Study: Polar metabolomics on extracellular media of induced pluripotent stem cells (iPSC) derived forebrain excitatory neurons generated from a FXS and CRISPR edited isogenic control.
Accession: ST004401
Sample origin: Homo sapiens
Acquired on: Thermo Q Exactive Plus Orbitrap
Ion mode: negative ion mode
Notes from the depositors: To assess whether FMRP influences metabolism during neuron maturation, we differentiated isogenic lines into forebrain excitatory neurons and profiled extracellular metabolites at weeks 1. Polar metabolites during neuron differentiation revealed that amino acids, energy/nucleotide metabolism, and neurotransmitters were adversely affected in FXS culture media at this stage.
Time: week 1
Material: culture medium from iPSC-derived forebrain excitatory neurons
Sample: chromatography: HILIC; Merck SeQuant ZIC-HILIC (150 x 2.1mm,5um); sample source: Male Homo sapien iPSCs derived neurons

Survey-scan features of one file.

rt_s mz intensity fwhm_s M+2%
416 119.072 1.7e5 13 -
416 140.071 1.4e5 47 -
416 114.062 1.1e5 14 -
416 139.006 1.0e5 36 -
416 135.970 9.5e4 101 -
416 369.110 5.1e4 17 -
416 451.106 4.7e4 9 -
416 580.162 3.1e4 10 -
416 326.188 3.0e4 43 -
416 405.105 1.8e5 14 -
416 522.183 4.5e4 13 -
417 114.042 2.5e5 10 -
417 391.155 2.5e5 13 -
417 114.066 1.8e5 9 -
417 163.039 1.7e5 16 -
417 119.049 9.2e4 11 -
417 389.143 9.2e4 11 -
417 203.051 6.5e4 11 -
417 157.086 5.3e4 35 -
417 167.107 5.2e4 23 -
417 399.097 5.2e4 10 -
417 170.081 5.0e4 20 -
417 294.135 3.5e4 20 -
417 594.212 4.7e4 13 -
419 117.019 1.9e5 10 -
419 114.019 1.5e5 10 -
419 147.030 1.2e5 4 -
419 226.073 1.1e5 4 -
419 165.091 8.7e4 88 -
419 116.075 8.2e4 17 -
419 212.057 8.2e4 20 -
419 177.041 7.8e4 17 -
419 158.054 7.5e4 26 -
419 586.180 7.0e4 10 -
419 622.212 6.5e4 13 -
419 404.105 5.9e4 24 -
419 144.019 5.5e4 17 -
419 221.104 4.7e4 4 -
419 96.044 4.3e4 6 -
419 236.024 3.8e4 20 -
419 124.039 3.8e4 7 -
419 222.099 3.6e4 7 -
419 184.097 3.4e4 11 -
419 256.095 3.2e4 4 -
419 274.058 3.1e4 9 -
419 249.150 3.0e4 9 -
420 203.093 1.2e5 46 -
420 200.057 1.0e5 27 -
420 182.046 8.6e4 16 -
420 148.062 8.1e4 53 -
420 172.070 7.5e4 16 -
420 130.929 6.5e4 33 -
420 147.055 6.1e4 27 -
420 441.137 5.8e4 17 -
420 251.105 5.5e4 14 -
420 220.101 5.2e4 9 -
420 79.956 4.7e4 20 -
420 137.071 4.2e4 11 -
420 252.089 4.1e4 6 -
420 279.095 3.8e4 9 -
420 406.903 3.7e4 31 -
420 270.111 3.0e4 11 -
421 154.098 2.4e5 16 -
421 217.096 2.3e5 14 -
421 172.108 1.6e5 13 -
421 316.024 4.1e4 11 -
421 126.019 4.0e4 13 -
422 454.198 5.6e4 7 -
422 476.180 5.0e4 13 -
422 497.173 5.0e4 4 -
422 468.129 3.9e4 4 -
423 433.206 7.6e4 10 -
423 180.077 7.5e4 14 -
423 558.216 6.9e4 13 -
423 427.187 5.9e4 16 -
423 390.065 4.5e4 14 -
423 156.066 4.3e4 33 -
423 84.019 3.5e4 7 -
423 133.991 3.3e4 7 -
423 456.191 8.0e4 10 -
424 238.081 2.4e5 17 -
424 117.019 1.3e5 6 -
424 104.024 7.6e4 7 -
424 115.014 6.5e4 9 -
424 93.045 6.4e4 13 -
424 220.083 5.4e4 10 -
424 141.066 5.0e4 27 -
424 234.100 3.8e4 4 -
424 117.068 3.7e4 9 -
424 149.071 3.2e4 9 -
424 192.066 3.0e4 7 -
427 117.019 9.5e4 4 -
429 114.051 9.7e4 9 -
429 76.003 9.7e4 14 -
429 135.019 6.4e4 40 -
429 260.063 6.4e4 9 -
429 116.066 5.8e4 10 -
429 154.086 5.2e4 46 -
429 108.044 5.1e4 37 -
429 149.035 4.9e4 20 -
429 112.050 4.2e4 7 -
429 272.057 3.8e4 9 -
429 77.968 3.8e4 25 -
429 155.045 3.7e4 16 -
429 106.048 3.6e4 19 -
429 100.003 3.6e4 13 -
429 195.067 3.5e4 7 -
429 167.107 3.4e4 25 -
429 78.966 3.1e4 20 -
429 278.074 3.0e4 13 -
430 135.044 1.8e5 40 -
430 100.984 8.1e4 33 -
430 197.083 5.5e4 19 -
430 95.060 5.0e4 27 -
430 181.051 4.6e4 12 -
430 115.002 4.3e4 26 -
430 107.049 4.3e4 9 -
430 123.030 4.1e4 19 -
430 170.072 4.0e4 6 -
430 187.098 3.4e4 12 -
432 216.088 2.2e5 69 -
432 114.051 7.3e4 10 -
432 215.067 6.5e4 23 -
432 190.062 5.2e4 13 -
432 115.029 5.1e4 10 -
432 120.995 5.0e4 20 -
432 238.870 3.3e4 23 -
433 172.097 1.9e5 23 -
433 342.120 1.0e5 12 -
433 160.070 3.9e4 12 -
433 188.082 3.6e4 12 -
433 158.126 3.3e4 19 -
434 151.039 5.5e4 53 -
434 122.966 5.1e4 19 -
434 168.049 4.9e4 26 -
434 185.154 3.3e4 22 -
434 234.872 3.2e4 17 -
434 103.039 3.1e4 17 -
436 228.932 8.2e4 13 -
436 180.957 6.4e4 14 -
436 220.007 6.3e4 12 -
436 291.016 6.2e4 20 -
436 116.067 4.2e4 13 -
436 140.977 3.0e4 9 -
436 96.044 3.0e4 6 -
437 162.959 1.3e5 17 -
437 163.112 5.9e4 103 -
437 206.046 5.4e4 17 -
437 173.957 4.7e4 16 -
437 246.981 3.8e4 9 -
437 222.098 3.8e4 13 -
439 105.045 2.8e5 7 -
439 156.942 9.5e4 14 -
439 194.905 5.2e4 27 -
439 240.871 4.0e4 25 -
439 220.101 3.7e4 12 -
440 90.970 2.6e5 32 -
440 164.038 1.1e5 12 -
440 71.012 4.9e4 25 -
440 115.014 3.9e4 9 -
440 188.939 3.9e4 13 -
440 90.932 3.9e4 25 -
440 123.901 3.9e4 22 -
442 222.915 4.9e4 13 -
442 140.965 3.9e4 10 -
442 197.057 3.4e4 7 -
442 126.019 3.3e4 16 -
443 167.020 4.9e4 16 -
444 119.946 6.0e4 16 -
445 255.822 8.3e4 3 -
445 257.819 8.2e4 3 -
445 259.816 3.4e4 6 -
445 468.129 3.3e4 6 -
445 224.013 3.2e4 9 -
446 116.075 3.3e4 10 -
447 140.918 3.4e4 6 -
449 169.833 8.6e4 10 -
449 84.019 4.3e4 19 -
449 160.070 4.1e4 13 -
449 258.837 3.8e4 9 -
449 123.030 3.5e4 7 -
450 199.804 2.2e5 27 -
450 212.883 1.0e5 20 -
450 172.051 6.9e4 22 -
450 118.003 5.8e4 29 -
450 252.884 5.7e4 9 -
450 254.882 5.2e4 12 -
450 211.784 4.7e4 9 -
450 218.068 4.5e4 17 -
450 201.801 4.5e4 9 -
450 197.057 4.4e4 7 -
450 174.828 4.3e4 12 -
450 256.836 3.6e4 6 -
450 187.098 3.6e4 16 -
452 154.868 1.8e5 22 -
452 251.107 1.7e5 12 -
452 136.891 1.6e5 29 -
452 122.071 1.4e5 16 -
452 209.787 1.1e5 13 -
452 203.056 8.7e4 13 -
